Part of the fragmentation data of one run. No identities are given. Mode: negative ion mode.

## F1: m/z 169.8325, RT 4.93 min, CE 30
51.1521=1
88.3882=2
132.8662=30
134.8638=100
148.5681=2
169.8327=28

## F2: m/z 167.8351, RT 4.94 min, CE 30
60.0765=2
132.8662=100
167.8352=15

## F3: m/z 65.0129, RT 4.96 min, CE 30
57.6097=1
58.6975=1
65.0129=100

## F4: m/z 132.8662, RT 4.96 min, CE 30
75.9001=1
95.6443=1
127.9909=1
132.8661=100

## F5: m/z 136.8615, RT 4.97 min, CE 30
58.9401=2
70.0088=2
72.9785=3
136.8611=100

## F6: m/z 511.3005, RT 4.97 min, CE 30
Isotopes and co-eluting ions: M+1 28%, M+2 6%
61.9868=100
101.0470=2
140.1462=2
157.8974=2
197.1355=4
197.1578=8
210.1953=2
304.2039=2
376.0920=2
434.0666=2
448.3047=29

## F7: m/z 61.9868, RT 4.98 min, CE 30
61.9868=100

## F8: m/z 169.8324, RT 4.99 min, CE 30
52.5143=1
76.8344=1
132.8661=33
134.8637=100
169.8326=26

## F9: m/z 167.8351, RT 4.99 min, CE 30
60.9341=2
122.9518=1
132.8662=100
167.8351=16

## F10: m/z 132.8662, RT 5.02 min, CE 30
61.9599=1
84.0342=1
132.8662=100

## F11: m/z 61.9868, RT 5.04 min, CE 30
61.9868=100

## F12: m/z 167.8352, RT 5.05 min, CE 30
80.0667=1
122.0057=1
132.8662=100
167.8352=20

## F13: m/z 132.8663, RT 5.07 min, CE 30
65.9317=1
76.8822=1
132.8662=100

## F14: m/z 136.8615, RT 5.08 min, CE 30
77.0089=2
79.8951=2
90.0598=2
108.8978=2
136.8611=100

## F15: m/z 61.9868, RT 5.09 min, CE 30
61.9868=100

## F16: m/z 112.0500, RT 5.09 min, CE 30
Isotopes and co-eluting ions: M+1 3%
95.9842=2
112.0500=100

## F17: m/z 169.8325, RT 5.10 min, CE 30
91.0012=2
132.8662=36
134.8637=100
169.8325=32

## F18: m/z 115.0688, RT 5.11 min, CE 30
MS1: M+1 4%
52.1552=2
69.3923=2
72.1362=2
81.4004=2
115.0688=100

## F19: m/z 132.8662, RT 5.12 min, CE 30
57.9403=1
91.4505=1
132.8662=100

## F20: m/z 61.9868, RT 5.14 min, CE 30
61.9868=100

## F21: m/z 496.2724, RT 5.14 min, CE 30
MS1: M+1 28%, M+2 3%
124.0665=1
124.0746=1
336.8598=1
496.2721=100

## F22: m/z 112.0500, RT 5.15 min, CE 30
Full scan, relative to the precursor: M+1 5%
69.0077=1
112.0500=100

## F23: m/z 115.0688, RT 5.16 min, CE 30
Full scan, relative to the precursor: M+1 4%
114.9324=4
115.0194=5
115.0688=100

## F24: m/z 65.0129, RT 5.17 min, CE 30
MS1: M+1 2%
58.2540=1
65.0129=100

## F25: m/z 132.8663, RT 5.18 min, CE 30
96.8917=1
132.8662=100

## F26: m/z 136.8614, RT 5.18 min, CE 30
55.3929=2
63.7332=2
106.7611=2
136.8611=100

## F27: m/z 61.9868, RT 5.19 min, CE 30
61.9868=100

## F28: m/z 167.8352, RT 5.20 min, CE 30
132.8662=100
164.8541=2
167.8353=18

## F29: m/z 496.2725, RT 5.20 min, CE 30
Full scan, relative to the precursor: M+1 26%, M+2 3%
124.0657=1
124.0741=1
197.2419=3
410.9143=1
496.2721=100

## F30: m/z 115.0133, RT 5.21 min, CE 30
75.0277=100

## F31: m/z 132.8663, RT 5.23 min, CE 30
132.8662=100

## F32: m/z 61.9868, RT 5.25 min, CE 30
61.9868=100

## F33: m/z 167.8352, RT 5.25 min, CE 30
113.3526=1
128.7666=1
132.8661=100
140.7521=1
167.8351=19

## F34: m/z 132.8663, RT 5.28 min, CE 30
53.0542=1
61.8865=1
104.0209=1
132.8662=100

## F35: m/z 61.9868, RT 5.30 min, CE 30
61.9868=100

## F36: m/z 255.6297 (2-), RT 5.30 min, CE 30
53.4561=2
63.2643=2
65.0091=2
74.0232=72
88.3159=2
96.9587=12
114.6666=2
116.5719=2
186.0863=2
200.6260=2
219.8441=27
255.6298=100
437.2358=47
438.2386=5

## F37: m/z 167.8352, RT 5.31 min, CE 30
62.9283=1
132.8662=100
160.1343=1
167.8356=19

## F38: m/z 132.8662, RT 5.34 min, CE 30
105.8723=1
132.8662=100

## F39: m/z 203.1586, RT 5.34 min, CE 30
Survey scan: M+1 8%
118.3882=77
120.7937=96
127.9582=88
148.8388=100
154.6480=90

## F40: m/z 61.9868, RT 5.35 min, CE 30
61.9868=100

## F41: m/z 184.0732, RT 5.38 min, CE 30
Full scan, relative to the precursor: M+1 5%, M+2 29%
52.4062=87
57.6448=85
68.0012=76
71.4534=76
73.5460=100
78.3489=87
83.7332=86
105.5343=95
114.4070=99
125.5414=96

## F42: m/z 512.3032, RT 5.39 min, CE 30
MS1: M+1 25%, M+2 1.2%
56.9222=3
74.0231=1
142.9450=1
147.1945=1
206.9470=1
292.8638=1
314.6588=1
384.1543=1
388.8674=1
432.3130=8
447.9104=1
512.3046=100

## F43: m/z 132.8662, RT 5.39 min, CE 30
93.1016=1
132.8662=100

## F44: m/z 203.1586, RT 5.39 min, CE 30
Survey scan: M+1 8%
64.0578=91
134.8316=96
189.0473=97
193.8694=100

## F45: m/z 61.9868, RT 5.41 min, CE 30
61.9868=100

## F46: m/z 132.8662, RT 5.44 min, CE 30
79.8967=1
86.9842=1
132.8662=100

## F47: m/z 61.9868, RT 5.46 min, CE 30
61.9868=100

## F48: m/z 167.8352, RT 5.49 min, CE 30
127.8687=1
132.8662=100
167.8351=21

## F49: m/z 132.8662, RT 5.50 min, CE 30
53.1764=1
132.8662=100

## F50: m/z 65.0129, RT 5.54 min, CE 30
50.9040=1
57.0809=1
60.2965=1
60.5960=1
65.0129=100

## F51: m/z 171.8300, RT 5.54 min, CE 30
93.9616=3
99.9239=3
110.0386=3
111.8798=3
134.8638=100
136.8610=92
171.8300=42

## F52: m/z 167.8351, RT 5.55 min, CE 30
65.0486=1
83.1014=1
132.8662=100
167.8352=19

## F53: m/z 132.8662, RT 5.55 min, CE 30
132.8661=100

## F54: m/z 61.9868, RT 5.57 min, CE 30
53.9321=1
61.9868=100

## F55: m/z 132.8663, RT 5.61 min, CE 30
126.0437=1
132.8662=100

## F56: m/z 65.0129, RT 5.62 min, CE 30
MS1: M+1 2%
56.1288=1
59.7700=1
65.0129=100

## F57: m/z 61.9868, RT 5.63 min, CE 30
61.9868=100

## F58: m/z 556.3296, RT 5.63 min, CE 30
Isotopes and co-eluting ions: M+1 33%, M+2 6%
139.0786=1
139.0909=1
498.2894=1
556.3291=100

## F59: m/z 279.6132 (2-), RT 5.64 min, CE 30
62.8491=1
71.5491=1
72.2836=1
83.3611=1
84.8955=1
96.9585=37
199.6722=5
239.9872=1
256.7658=1
279.6131=100
304.2141=1
462.2672=18
463.2704=1

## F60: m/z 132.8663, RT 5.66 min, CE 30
132.8663=100

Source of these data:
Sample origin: Homo sapiens
Mass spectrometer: Thermo Q Exactive Plus Orbitrap
Preparation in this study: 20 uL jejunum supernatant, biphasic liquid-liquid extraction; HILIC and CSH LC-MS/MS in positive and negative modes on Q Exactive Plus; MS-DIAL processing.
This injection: material: jejunum lumen supernatant; method: HILIC, negative mode; time: time point 19; factor: Time point 19
Dataset: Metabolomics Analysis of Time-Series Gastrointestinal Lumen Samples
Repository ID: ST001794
